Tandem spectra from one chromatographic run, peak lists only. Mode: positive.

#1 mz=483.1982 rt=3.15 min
{"mz_values": [85.0284, 121.0277, 127.0436, 145.0536, 151.0431, 175.0796, 187.0788, 190.0689, 197.1016, 205.0908, 206.0931, 207.1061, 219.1061, 225.0957, 229.0965, 231.1103, 237.1172, 249.0772, 251.1310, 255.0871, 261.1220, 265.1453, 267.1629, 268.1687, 275.1359, 285.1188, 303.1307, 481.2742],
 "intensity_values": [39, 42, 65, 52, 40, 140, 89, 42, 40, 396, 48, 284, 68, 49, 38, 46, 38, 55, 38, 48, 66, 55, 168, 51, 50, 45, 69, 1000]}

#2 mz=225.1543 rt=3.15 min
{"mz_values": [91.0566, 93.0340, 95.0526, 95.0887, 97.0659, 99.0078, 99.0427, 105.0384, 105.0728, 107.0883, 109.0643, 111.0474, 111.0828, 119.0887, 121.0320, 121.1040, 123.0824, 131.0887, 133.1038, 139.0431, 149.0623, 149.0990, 151.1146, 161.1014, 165.0585, 197.0177, 203.0347, 215.0257],
 "intensity_values": [52, 41, 86, 100, 56, 41, 46, 140, 120, 109, 41, 180, 50, 121, 1000, 47, 129, 50, 83, 46, 84, 167, 51, 52, 399, 43, 44, 56]}

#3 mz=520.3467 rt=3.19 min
{"mz_values": [87.0469, 89.0624, 133.0893, 134.0923, 175.1030, 177.1172, 178.1212, 219.1076, 221.1438, 267.1616, 503.3188, 504.3240, 520.3421],
 "intensity_values": [64, 509, 1000, 61, 38, 443, 41, 50, 72, 45, 167, 39, 32]}

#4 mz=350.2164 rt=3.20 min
{"mz_values": [81.0730, 84.0830, 99.0478, 101.0254, 102.0951, 115.0418, 123.1204, 125.0622, 143.0967, 145.0527, 146.0572, 153.0587, 159.0694, 162.0809, 202.1113, 203.1157, 216.1284, 217.1291, 228.1271, 234.1294, 243.1530, 245.1575, 250.1639, 284.1929, 324.2239],
 "intensity_values": [152, 64, 123, 43, 105, 60, 295, 75, 248, 480, 42, 82, 215, 54, 1000, 114, 419, 73, 63, 31, 83, 50, 36, 31, 76]}

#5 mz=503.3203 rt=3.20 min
{"mz_values": [87.0475, 89.0623, 90.0659, 131.0726, 133.0894, 134.0937, 149.0617, 175.0998, 177.1169, 221.1452, 233.0814, 247.0995, 251.1311, 261.1156, 263.1295, 265.1060, 265.1485, 267.1638, 271.1372, 277.0735, 291.1280],
 "intensity_values": [69, 946, 42, 38, 1000, 85, 30, 48, 311, 38, 36, 44, 75, 80, 51, 44, 108, 125, 37, 40, 39]}

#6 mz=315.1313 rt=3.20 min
{"mz_values": [105.0365, 149.0634, 150.0674],
 "intensity_values": [305, 1000, 109]}

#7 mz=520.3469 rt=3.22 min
{"mz_values": [87.0473, 89.0623, 90.0659, 133.0891, 134.0931, 175.1012, 177.1165, 178.1196, 221.1434, 265.1112, 265.1534, 295.1576, 337.1122, 503.3189, 504.3218],
 "intensity_values": [98, 764, 44, 1000, 84, 31, 325, 45, 41, 31, 40, 38, 37, 131, 38]}

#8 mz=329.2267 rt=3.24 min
{"mz_values": [70.0676, 85.0302, 95.0889, 99.0461, 105.0360, 109.1039, 113.0631, 114.1047, 115.0895, 116.0741, 119.0887, 127.1134, 130.1004, 137.0992, 149.0639, 154.1266, 155.1105, 156.1143, 157.1148, 158.0970, 166.1295, 175.1233, 208.1753, 237.0972, 251.1810, 270.1779, 312.2014, 329.2265],
 "intensity_values": [82, 46, 193, 34, 161, 159, 35, 37, 39, 190, 41, 32, 104, 161, 561, 52, 1000, 72, 36, 259, 43, 530, 43, 49, 39, 63, 36, 486]}

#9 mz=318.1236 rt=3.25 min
{"mz_values": [97.0658, 98.9783, 105.0348, 106.0400, 110.9799, 116.9891, 149.0632, 150.0672, 151.0422, 151.0734, 152.0449, 153.0707, 159.0011, 159.0829, 167.0752, 177.0590, 181.0639, 187.0839, 208.0606, 213.0992, 219.1075, 225.0833, 229.0827, 241.0926, 243.0965, 249.1149, 273.1183, 285.1099],
 "intensity_values": [68, 147, 159, 149, 108, 74, 1000, 610, 614, 83, 66, 64, 71, 115, 106, 331, 71, 130, 65, 72, 65, 124, 77, 77, 158, 150, 98, 125]}

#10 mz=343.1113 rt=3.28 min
{"mz_values": [97.0309, 105.0365, 123.0474, 130.1272, 140.0507, 153.0594, 155.0728, 163.0795, 171.0705, 181.0540, 182.0571, 249.1192, 341.2029],
 "intensity_values": [35, 299, 37, 30, 95, 45, 37, 305, 66, 1000, 101, 40, 46]}

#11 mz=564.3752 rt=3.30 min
{"mz_values": [87.0471, 89.0628, 131.0738, 133.0898, 134.0932, 175.1008, 177.1166, 178.1200, 221.1436, 249.1175, 265.1708, 337.1131, 547.3481, 548.3510, 564.3773],
 "intensity_values": [52, 713, 56, 1000, 70, 40, 480, 36, 77, 58, 34, 46, 180, 57, 44]}

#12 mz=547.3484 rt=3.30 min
{"mz_values": [87.0487, 89.0627, 90.0660, 117.0942, 123.0454, 131.0731, 133.0891, 134.0933, 177.1176, 205.0547, 217.1621, 221.1437, 233.0851, 249.1208, 265.1491, 267.1665, 283.1641, 285.1354, 293.1494, 301.1055, 305.1433, 307.1589, 308.1618, 319.1154, 323.1480, 337.1147, 338.1188, 545.2016],
 "intensity_values": [60, 906, 48, 34, 42, 54, 1000, 61, 256, 44, 109, 65, 43, 88, 49, 82, 55, 53, 57, 48, 49, 176, 33, 60, 35, 439, 101, 34]}

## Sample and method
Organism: Homo sapiens
Acquired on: maXis
Preparation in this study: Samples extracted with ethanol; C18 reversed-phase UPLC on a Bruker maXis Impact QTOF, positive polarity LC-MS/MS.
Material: oral cavity swab
Clinical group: healthy late preterm infant
Method: C18 RP-UPLC maXis Impact positive mode
